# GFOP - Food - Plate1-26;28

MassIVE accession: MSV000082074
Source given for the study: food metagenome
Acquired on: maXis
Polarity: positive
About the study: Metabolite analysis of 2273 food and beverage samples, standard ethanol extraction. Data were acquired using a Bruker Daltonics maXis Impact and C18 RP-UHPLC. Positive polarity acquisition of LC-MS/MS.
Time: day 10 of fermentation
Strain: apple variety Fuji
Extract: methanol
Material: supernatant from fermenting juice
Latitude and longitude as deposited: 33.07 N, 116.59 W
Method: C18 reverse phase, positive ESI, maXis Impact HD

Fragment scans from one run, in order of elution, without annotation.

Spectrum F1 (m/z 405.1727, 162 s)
(147.043 17);(148.050 6);(164.984 5);(405.172 100)

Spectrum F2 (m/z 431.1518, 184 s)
(85.031 7);(182.051 8);(188.071 5);(206.080 5);(223.093 7);(255.120 19);(265.104 5);(266.107 5);(285.098 6);(297.126 5);(429.126 5);(429.209 16);(429.245 7);(431.152 100)

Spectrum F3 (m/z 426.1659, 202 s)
(99.044 4);(107.085 11);(121.102 7);(127.038 4);(135.114 5);(145.102 6);(149.095 4);(151.072 4);(163.112 23);(164.114 5);(167.105 13);(169.085 68);(170.088 11);(173.096 3);(181.122 17);(182.124 5);(191.105 11);(203.052 49);(205.120 4);(209.117 8);(223.070 4);(227.127 31);(228.130 6);(239.100 4);(249.107 8);(257.105 11);(259.083 9);(267.120 100);(268.124 3);(283.083 10);(284.091 4);(301.094 17);(302.099 4);(309.123 4);(325.098 4);(343.110 4)

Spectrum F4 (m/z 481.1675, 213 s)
(302.042 4);(317.064 64);(318.068 11);(319.066 3);(349.122 3);(481.168 100)

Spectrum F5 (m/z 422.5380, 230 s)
(123.118 14);(131.001 80);(132.004 14);(147.045 26);(149.012 100);(150.016 14);(167.022 35);(202.104 39);(216.122 17);(223.047 14);(231.018 15)

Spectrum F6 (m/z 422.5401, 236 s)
(131.001 68);(149.011 100);(164.985 13);(167.023 66);(167.069 20);(202.104 20);(221.031 13);(235.129 13);(244.940 18);(277.099 14);(393.966 13)

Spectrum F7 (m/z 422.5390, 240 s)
(112.990 15);(131.001 100);(149.012 87);(167.022 47);(202.109 15);(323.083 17)

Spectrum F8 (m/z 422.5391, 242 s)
(131.002 77);(149.012 100);(167.021 56);(202.104 17);(221.034 13);(235.085 12)

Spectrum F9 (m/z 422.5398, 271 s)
(112.990 16);(131.003 51);(149.013 80);(167.022 33);(223.056 13);(239.040 19);(241.107 20);(259.123 51);(277.134 100);(278.136 14);(279.124 13);(295.147 13);(333.160 13)

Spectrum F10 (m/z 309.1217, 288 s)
(116.987 5);(119.001 6);(119.049 17);(123.043 26);(128.985 4);(131.001 25);(136.075 100);(137.077 10);(147.042 16);(148.003 4);(149.012 37);(165.017 7);(165.054 41);(166.056 10);(167.021 23);(175.028 5);(182.082 16);(183.019 8);(183.048 5);(193.040 5);(207.016 5);(237.024 6);(256.049 5);(257.055 4)

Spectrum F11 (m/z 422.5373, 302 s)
(131.002 38);(143.095 21);(149.010 100);(167.022 46);(221.026 16);(249.027 17);(289.943 16)

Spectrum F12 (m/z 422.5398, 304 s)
(131.001 100);(149.012 98);(167.022 68);(202.103 20);(241.048 18);(376.720 19)

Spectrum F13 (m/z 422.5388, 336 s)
(98.976 29);(100.995 18);(131.001 94);(149.010 100);(167.021 39);(227.046 16);(237.025 16);(283.069 25);(393.981 23)

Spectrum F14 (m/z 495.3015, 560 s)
(184.889 7);(495.300 100)

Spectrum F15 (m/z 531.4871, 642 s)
(132.988 4);(203.052 7);(205.070 3);(309.811 4);(336.801 5);(354.814 4);(365.106 15);(381.800 8);(424.804 7);(426.800 7);(444.808 4);(471.791 3);(531.485 100)

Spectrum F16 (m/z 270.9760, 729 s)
(135.002 100);(148.087 13);(150.102 6);(158.190 11);(172.093 5);(189.111 5);(213.112 7);(228.115 5);(230.138 40);(231.125 15)

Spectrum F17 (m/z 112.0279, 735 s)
(56.971 41);(57.936 87);(59.933 84);(61.930 49);(72.937 95);(82.980 35);(84.014 33);(90.949 42);(93.020 72);(96.009 34);(97.009 79);(98.006 60);(98.974 29);(99.947 36);(101.947 83);(103.942 40);(106.015 100);(107.012 51)

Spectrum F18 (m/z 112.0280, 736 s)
(57.935 22);(59.933 40);(72.937 100);(82.981 36);(84.013 43);(88.003 34);(90.948 45);(93.020 60);(97.010 90);(98.005 24);(99.948 42);(100.943 33);(101.947 35);(102.957 24);(106.015 26)

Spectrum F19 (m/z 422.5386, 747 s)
(112.993 17);(119.001 18);(131.001 62);(149.011 100);(167.021 71);(184.949 20);(265.923 20);(291.935 17);(293.935 19);(413.974 24)

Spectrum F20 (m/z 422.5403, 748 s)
(131.001 51);(149.011 100);(167.022 67);(191.021 16);(191.880 12);(204.909 12);(247.904 15);(263.906 13);(269.975 12);(291.934 12)
